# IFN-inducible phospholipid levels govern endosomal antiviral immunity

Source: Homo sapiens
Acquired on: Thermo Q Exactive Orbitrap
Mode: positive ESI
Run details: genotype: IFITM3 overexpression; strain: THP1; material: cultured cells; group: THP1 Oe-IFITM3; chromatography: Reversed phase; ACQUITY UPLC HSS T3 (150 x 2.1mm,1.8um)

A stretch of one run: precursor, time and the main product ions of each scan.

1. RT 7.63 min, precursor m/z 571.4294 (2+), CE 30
89.0602 (100);
92.0782 (27);
108.1587 (13);
109.6576 (13);
133.0857 (61);
177.1121 (30);
237.7997 (13);
257.2429 (15);
281.7027 (17);
322.9172 (15);
503.0630 (14);
587.5864 (16);
605.0474 (14);
936.3179 (15)

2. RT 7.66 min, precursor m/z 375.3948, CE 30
89.0604 (32);
118.1230 (100);
130.9960 (30);
258.2795 (63);
261.7199 (35);
270.9070 (31)

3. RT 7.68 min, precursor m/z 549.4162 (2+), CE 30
85.1019 (16);
89.0605 (100);
92.0761 (38);
133.0860 (52);
136.9401 (37);
177.1123 (30);
184.0731 (28);
257.4908 (16);
284.9713 (19);
350.4716 (15);
551.3632 (24);
837.3540 (16);
851.5598 (17);
1077.1628 (17)

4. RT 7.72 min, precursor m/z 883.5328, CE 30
69.0706 (41);
131.0857 (72);
145.1004 (52);
279.7087 (48);
321.7865 (50);
341.3046 (100);
437.3412 (59);
584.8459 (49);
616.4391 (57)

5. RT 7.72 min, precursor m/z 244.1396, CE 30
81.0704 (16);
92.0781 (27);
98.9758 (62);
101.0090 (31);
116.9861 (25);
119.0191 (100);
137.0298 (24);
142.0350 (68);
144.0325 (17);
160.0458 (68);
161.0404 (28);
161.0658 (86);
179.0761 (41);
184.0836 (16)

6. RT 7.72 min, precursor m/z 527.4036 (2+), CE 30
75.7158 (13);
78.6953 (15);
85.1020 (15);
88.8218 (14);
89.0605 (100);
133.0861 (54);
137.7458 (15);
177.1117 (21);
204.7809 (17);
244.7681 (17);
268.2720 (17);
781.6036 (20)

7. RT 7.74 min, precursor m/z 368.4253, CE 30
59.0615 (12);
92.0775 (47);
101.0600 (20);
104.9929 (15);
129.0546 (27);
147.0654 (13);
210.2641 (14);
368.4255 (100)

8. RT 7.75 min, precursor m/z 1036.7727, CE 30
73.0331 (45);
87.0448 (59);
89.0604 (100);
102.9149 (47)

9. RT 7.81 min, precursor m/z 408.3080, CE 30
59.0614 (40);
68.9295 (17);
81.0191 (100);
92.0777 (78);
94.0271 (37);
99.0379 (18);
109.0246 (18);
250.1781 (42)

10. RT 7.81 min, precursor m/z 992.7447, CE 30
89.0606 (100);
122.9333 (39);
133.0863 (52);
203.8490 (44);
257.9121 (40);
266.9907 (45);
440.7453 (45);
481.3928 (47)

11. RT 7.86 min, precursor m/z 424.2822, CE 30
59.0612 (72);
88.1130 (77);
89.0603 (65);
92.0757 (100);
92.0807 (47);
103.9900 (45);
133.0867 (49);
212.7942 (58)

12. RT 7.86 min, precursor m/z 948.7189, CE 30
85.1013 (33);
89.0603 (100);
101.0531 (32);
286.9900 (47);
425.3677 (39);
600.3592 (41);
626.7377 (40)

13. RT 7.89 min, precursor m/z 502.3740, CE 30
59.0612 (100);
71.0863 (39);
81.9365 (34);
92.0796 (99);
242.1252 (42)

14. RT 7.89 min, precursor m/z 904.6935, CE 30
71.0862 (49);
85.1017 (40);
89.0603 (100);
92.0795 (34);
97.1014 (31);
105.8579 (30);
133.0858 (52);
180.9448 (26);
218.9072 (27);
223.8335 (28);
284.1038 (29);
341.3049 (39);
665.2351 (32);
865.5354 (32)

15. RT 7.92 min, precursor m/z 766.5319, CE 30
57.0706 (60);
71.0863 (63);
89.0602 (100);
91.0653 (67);
107.9707 (72);
161.9373 (67);
184.0743 (98);
265.1239 (71);
290.0638 (68);
381.9215 (78);
432.1102 (76);
442.2324 (76)

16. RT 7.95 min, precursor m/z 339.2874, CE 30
51.9809 (20);
54.0267 (17);
59.0612 (37);
70.0233 (22);
72.8887 (22);
96.0887 (22);
104.9927 (37);
120.1604 (20);
128.9540 (22);
165.8209 (23);
339.2866 (100)

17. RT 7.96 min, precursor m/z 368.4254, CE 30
68.9024 (11);
92.0776 (31);
102.1283 (19);
111.0446 (13);
118.0161 (10);
129.0546 (14);
202.9689 (12);
250.2121 (13);
273.7016 (13);
295.8146 (11);
368.4250 (100)

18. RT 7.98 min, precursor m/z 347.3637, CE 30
65.0611 (16);
104.9925 (39);
118.1230 (100);
230.2472 (47);
343.7928 (21)

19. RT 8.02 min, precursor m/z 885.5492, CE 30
84.8777 (25);
95.0865 (32);
151.8121 (26);
184.0724 (31);
261.3112 (29);
267.2106 (40);
285.2223 (30);
309.7653 (27);
341.3043 (100);
653.1729 (30);
704.6122 (34);
863.2873 (34)

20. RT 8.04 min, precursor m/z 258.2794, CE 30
58.0661 (7);
98.9759 (100);
114.9834 (8);
116.9862 (44);
134.9963 (12);
140.0018 (12);
158.0128 (18);
158.9723 (18);
176.0229 (12);
176.9832 (31);
177.0179 (8);
177.0434 (11);
256.2633 (8);
258.2793 (22)

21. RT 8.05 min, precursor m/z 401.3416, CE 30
56.9428 (29);
57.0707 (41);
59.0612 (82);
75.8948 (30);
95.0861 (52);
101.0603 (47);
118.1228 (100);
119.0487 (43);
236.2643 (37);
286.3117 (57);
326.0012 (37);
337.6684 (40)

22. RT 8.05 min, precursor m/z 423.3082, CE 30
53.9098 (43);
59.0612 (73);
88.1126 (100);
92.0793 (90);
162.1879 (41);
171.1376 (65);
250.9097 (46);
281.0458 (46);
417.3402 (52)

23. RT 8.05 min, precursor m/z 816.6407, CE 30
66.9544 (30);
89.0603 (100);
92.0759 (40);
121.0343 (36);
174.7985 (36);
184.0737 (97);
228.9133 (39);
374.0113 (40)

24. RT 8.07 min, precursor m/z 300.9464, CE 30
57.0234 (15);
58.9559 (18);
92.0794 (20);
136.9402 (85);
157.0492 (19);
237.7558 (20);
240.2328 (100);
241.2355 (31)

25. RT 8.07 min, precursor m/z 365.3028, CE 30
62.8944 (39);
65.0646 (33);
92.0763 (95);
97.1015 (42);
104.9926 (100);
113.9208 (39);
141.1660 (39);
283.1669 (52);
365.3046 (63)

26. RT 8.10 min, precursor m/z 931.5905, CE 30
71.0865 (56);
81.0706 (92);
95.0861 (100);
99.9956 (64);
109.1022 (51);
114.9164 (56);
289.8389 (59);
341.3059 (74)

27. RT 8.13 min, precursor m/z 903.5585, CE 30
71.0865 (93);
79.0824 (68);
92.0795 (95);
95.0859 (76);
291.8190 (72);
341.3040 (100);
646.3881 (71);
673.1624 (80);
875.2958 (77)

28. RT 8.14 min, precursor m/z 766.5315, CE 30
56.0321 (36);
73.0329 (34);
89.0602 (100);
92.0767 (37);
130.1432 (38);
148.9239 (40);
151.9738 (38);
184.0728 (52);
230.8513 (40);
246.9994 (47);
319.2009 (38);
425.2811 (41);
610.4543 (46)

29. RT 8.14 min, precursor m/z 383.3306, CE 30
62.0592 (25);
81.0705 (40);
248.7983 (34);
269.0778 (28);
311.1768 (29);
342.3231 (29);
383.3288 (100)

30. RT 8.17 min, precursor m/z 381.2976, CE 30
77.1064 (18);
81.0707 (26);
92.0763 (24);
112.0686 (21);
136.9402 (24);
197.0336 (19);
259.1115 (19);
336.8960 (22);
340.1122 (30);
381.2997 (100)
